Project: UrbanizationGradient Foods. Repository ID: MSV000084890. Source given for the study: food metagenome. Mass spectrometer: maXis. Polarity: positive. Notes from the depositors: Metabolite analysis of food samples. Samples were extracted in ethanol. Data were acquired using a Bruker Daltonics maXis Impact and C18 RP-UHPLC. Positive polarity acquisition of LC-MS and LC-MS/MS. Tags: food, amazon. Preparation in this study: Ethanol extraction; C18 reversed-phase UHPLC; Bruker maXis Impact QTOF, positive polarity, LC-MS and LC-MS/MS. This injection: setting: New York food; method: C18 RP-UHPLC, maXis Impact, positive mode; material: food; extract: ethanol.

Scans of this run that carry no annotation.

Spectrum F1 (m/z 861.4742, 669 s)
583.257 10
605.236 7
606.240 3
637.480 9
638.493 3
803.558 2
804.542 3
861.476 100

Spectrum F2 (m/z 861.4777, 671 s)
270.988 3
323.203 2
583.255 9
584.259 5
605.234 6
606.239 3
637.479 3
638.487 2
803.571 2
804.563 3
859.690 1
861.476 100

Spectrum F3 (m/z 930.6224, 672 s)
533.334 2
591.374 3
649.416 3
653.487 2
707.453 3
823.529 3
861.481 16
862.477 9
863.470 3
930.617 100

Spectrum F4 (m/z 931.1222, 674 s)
591.363 3
765.495 3
861.481 18
862.482 9
863.470 5
908.122 2
929.472 2
931.120 100

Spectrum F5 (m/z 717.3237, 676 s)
81.070 4
195.087 4
239.238 4
304.263 4
321.202 5
439.377 7
440.379 4
461.361 6
549.413 100
550.420 28
551.422 9
573.488 47
574.493 21
575.491 7
587.394 4
715.506 4

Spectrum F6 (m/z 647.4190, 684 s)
632.086 6
632.762 8
645.551 12
647.425 100

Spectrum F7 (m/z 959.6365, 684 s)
417.240 3
591.371 4
790.542 6
791.549 5
897.681 3
957.686 3
959.637 100

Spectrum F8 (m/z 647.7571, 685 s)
632.087 10
632.424 5
632.764 4
645.547 5
647.757 100

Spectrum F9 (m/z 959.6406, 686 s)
475.285 5
765.506 4
790.541 12
791.531 5
792.572 4
959.637 100

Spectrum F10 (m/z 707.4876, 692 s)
90.978 9
184.081 3
327.207 4
639.497 100
640.503 59
641.503 12
705.470 6
707.483 4

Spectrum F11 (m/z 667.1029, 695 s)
417.259 4
651.436 4
651.762 4
652.434 5
665.543 4
667.105 100

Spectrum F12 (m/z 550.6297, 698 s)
298.347 4
550.630 100

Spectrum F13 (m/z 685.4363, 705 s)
683.456 1
685.435 100

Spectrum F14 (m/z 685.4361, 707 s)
685.435 100

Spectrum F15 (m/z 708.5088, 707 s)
439.211 12
495.269 77
496.275 20
551.329 92
552.329 42
553.334 9
577.441 12
607.393 100
608.391 34
609.392 7
644.594 14
663.457 83
664.459 49
686.104 6
686.472 8
686.791 10
705.461 15
705.556 13
705.798 13

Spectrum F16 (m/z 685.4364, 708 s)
670.779 1
685.436 100

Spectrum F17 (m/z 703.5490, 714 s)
319.231 7
321.243 10
383.319 6
447.303 6
495.262 6
564.470 5
701.531 24
703.550 100

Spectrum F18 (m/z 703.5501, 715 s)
319.230 8
321.241 8
383.323 6
447.314 8
614.486 5
615.502 8
701.532 33
703.549 100

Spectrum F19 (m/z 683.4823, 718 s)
90.979 8
615.496 100
616.499 39
617.506 9
681.276 3

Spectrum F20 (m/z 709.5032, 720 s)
327.230 3
495.264 4
551.337 3
641.514 100
642.517 28
643.524 9
644.533 3
663.458 3
705.796 32
706.132 36
706.468 26
706.532 4
706.805 12
707.132 4
707.483 3

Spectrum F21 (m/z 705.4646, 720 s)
423.267 6
452.290 5
510.333 8
641.514 72
642.517 19
675.129 5
690.124 8
702.533 18
703.548 18
705.465 100

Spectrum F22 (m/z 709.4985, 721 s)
641.512 100
642.518 48
643.517 10
663.452 5
690.792 4
705.459 5
705.801 50
706.134 74
706.468 45
706.805 17
707.133 5
707.431 4
707.477 4

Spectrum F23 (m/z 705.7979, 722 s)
481.321 4
607.407 3
641.515 37
642.516 11
690.132 4
690.458 5
690.797 3
702.535 4
703.555 9
705.801 100

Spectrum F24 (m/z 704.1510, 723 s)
423.770 32
481.308 45
641.524 57
690.133 70
690.461 75
690.795 48
691.129 45
701.528 100

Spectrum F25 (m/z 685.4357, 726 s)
615.500 57
616.499 17
617.520 5
683.442 6
685.438 100

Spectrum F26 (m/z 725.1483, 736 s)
148.997 10
423.258 6
481.806 5
575.506 5
598.490 8
685.438 58
686.442 14
707.451 5
709.471 6
709.817 5
710.148 8
710.471 5
710.801 5
723.494 12
725.148 100

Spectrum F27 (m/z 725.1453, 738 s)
148.999 4
597.483 6
685.437 36
686.432 13
709.812 7
710.149 5
723.486 6
725.147 100

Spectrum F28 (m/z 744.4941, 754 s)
423.763 5
481.307 5
539.342 5
591.372 5
617.519 9
728.814 6
729.151 10
729.494 6
744.496 100

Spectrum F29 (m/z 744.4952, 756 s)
728.826 6
741.492 7
742.523 5
744.497 100
